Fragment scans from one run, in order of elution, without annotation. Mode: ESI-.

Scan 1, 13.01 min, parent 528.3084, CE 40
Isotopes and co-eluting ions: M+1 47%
strong (>30%): 92.0868 303.2344 92.0811 137.1813 520.1507 228.2378 295.9902 118.9001

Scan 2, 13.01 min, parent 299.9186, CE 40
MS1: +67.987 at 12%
strong (>30%): 132.1488 246.8575 165.1894 99.9258 197.2545 136.0497 130.1306

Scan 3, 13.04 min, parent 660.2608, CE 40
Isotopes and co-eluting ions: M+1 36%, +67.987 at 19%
strong (>30%): 116.9286
medium (5-30%): 535.3574 248.1651 408.1059 58.9969 51.9368

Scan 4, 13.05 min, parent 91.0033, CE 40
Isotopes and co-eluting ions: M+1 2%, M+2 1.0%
strong (>30%): 63.4688 71.1155 52.0136

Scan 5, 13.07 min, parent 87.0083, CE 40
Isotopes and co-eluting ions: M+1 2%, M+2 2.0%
strong (>30%): 87.0084
medium (5-30%): 75.9594 58.3514

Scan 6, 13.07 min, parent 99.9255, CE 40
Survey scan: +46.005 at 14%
strong (>30%): 99.9258
weak (<5%): 97.9308 83.9303

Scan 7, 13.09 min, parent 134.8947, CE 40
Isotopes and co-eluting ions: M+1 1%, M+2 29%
strong (>30%): 134.8947
medium (5-30%): 99.9258
weak (<5%): 92.0836 55.9325 132.1069

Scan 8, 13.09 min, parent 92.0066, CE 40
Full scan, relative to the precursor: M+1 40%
strong (>30%): 65.0139
weak (<5%): 65.9213 60.9836 86.9288

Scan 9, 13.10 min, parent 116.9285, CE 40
strong (>30%): 116.9286 99.9257
weak (<5%): 92.0838 100.9257

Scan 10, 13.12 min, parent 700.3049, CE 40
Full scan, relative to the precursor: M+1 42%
strong (>30%): 112.9858 92.0862
medium (5-30%): 639.9660 549.5698 545.9088 206.2212 389.3902

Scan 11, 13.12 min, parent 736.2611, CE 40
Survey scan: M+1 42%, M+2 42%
strong (>30%): 90.9332 102.9337 146.9236
medium (5-30%): 116.9286 78.9591 89.9255 287.1571 242.0778 320.3904 314.1101 232.9000 55.9292

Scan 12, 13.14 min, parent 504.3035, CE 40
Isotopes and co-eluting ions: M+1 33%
strong (>30%): 279.2340 78.9585
medium (5-30%): 92.0836 224.0693
weak (<5%): 168.0429 51.8995 213.2347 178.0799

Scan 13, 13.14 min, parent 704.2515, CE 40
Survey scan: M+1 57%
strong (>30%): 116.9286
medium (5-30%): 92.0868 92.0808
weak (<5%): 138.8917 536.0523 514.2691 562.1221 322.0841

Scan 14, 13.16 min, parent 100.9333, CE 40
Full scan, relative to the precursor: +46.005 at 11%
strong (>30%): 100.9334
weak (<5%): 83.9303

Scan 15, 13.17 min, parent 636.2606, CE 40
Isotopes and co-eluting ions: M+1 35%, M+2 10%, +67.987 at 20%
strong (>30%): 116.9287
medium (5-30%): 92.0856 99.9254
weak (<5%): 530.6906

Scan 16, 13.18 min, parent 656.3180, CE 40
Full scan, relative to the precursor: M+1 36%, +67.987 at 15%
strong (>30%): 112.9856
medium (5-30%): 123.1661 226.9748 449.3252 494.8366 103.9974

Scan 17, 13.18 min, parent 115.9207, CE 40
strong (>30%): 99.9258
medium (5-30%): 97.9312 115.9205
weak (<5%): 89.0142

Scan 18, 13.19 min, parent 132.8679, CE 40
strong (>30%): 132.8680
weak (<5%): 68.6578 54.9761

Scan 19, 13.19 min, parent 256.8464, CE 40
strong (>30%): 116.9286
medium (5-30%): 92.0827 92.0878 51.2316
weak (<5%): 51.1017 70.3554

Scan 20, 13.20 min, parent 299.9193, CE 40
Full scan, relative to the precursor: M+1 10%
strong (>30%): 185.0080 99.9254 92.0832 106.0999 53.0217

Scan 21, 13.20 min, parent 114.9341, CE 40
strong (>30%): 114.9342 97.9311
weak (<5%): 68.9952 92.0822 69.9986 71.0499 99.9258

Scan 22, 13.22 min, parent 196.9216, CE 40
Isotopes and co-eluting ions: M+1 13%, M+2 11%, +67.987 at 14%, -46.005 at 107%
strong (>30%): 94.9262 181.0014 68.9952
medium (5-30%): 178.8928 64.0806

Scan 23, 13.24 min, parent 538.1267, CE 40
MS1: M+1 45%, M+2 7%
strong (>30%): 99.9258
medium (5-30%): 118.9247 505.1006 121.9283 428.7576

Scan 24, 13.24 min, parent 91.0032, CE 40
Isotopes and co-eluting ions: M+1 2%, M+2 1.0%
strong (>30%): 52.5200 56.1267 83.8775

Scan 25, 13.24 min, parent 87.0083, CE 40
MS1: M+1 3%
strong (>30%): 87.0084
medium (5-30%): 80.7237 62.8654 83.8519 50.0879 50.1517 62.8619

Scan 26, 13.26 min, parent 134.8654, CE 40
strong (>30%): 134.8658
medium (5-30%): 99.9258

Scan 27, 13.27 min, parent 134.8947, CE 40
strong (>30%): 134.8947
medium (5-30%): 99.9257
weak (<5%): 92.0856

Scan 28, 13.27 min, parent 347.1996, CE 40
strong (>30%): 92.0823
medium (5-30%): 289.2943 212.9805 52.9485

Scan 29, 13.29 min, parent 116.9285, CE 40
strong (>30%): 116.9286 99.9258
weak (<5%): 100.9255

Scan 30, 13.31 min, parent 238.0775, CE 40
strong (>30%): 96.9601
medium (5-30%): 101.8961 206.2635 104.9148 53.9799

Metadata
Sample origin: Canis lupus familiaris
MS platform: Thermo Q Exactive Orbitrap
Study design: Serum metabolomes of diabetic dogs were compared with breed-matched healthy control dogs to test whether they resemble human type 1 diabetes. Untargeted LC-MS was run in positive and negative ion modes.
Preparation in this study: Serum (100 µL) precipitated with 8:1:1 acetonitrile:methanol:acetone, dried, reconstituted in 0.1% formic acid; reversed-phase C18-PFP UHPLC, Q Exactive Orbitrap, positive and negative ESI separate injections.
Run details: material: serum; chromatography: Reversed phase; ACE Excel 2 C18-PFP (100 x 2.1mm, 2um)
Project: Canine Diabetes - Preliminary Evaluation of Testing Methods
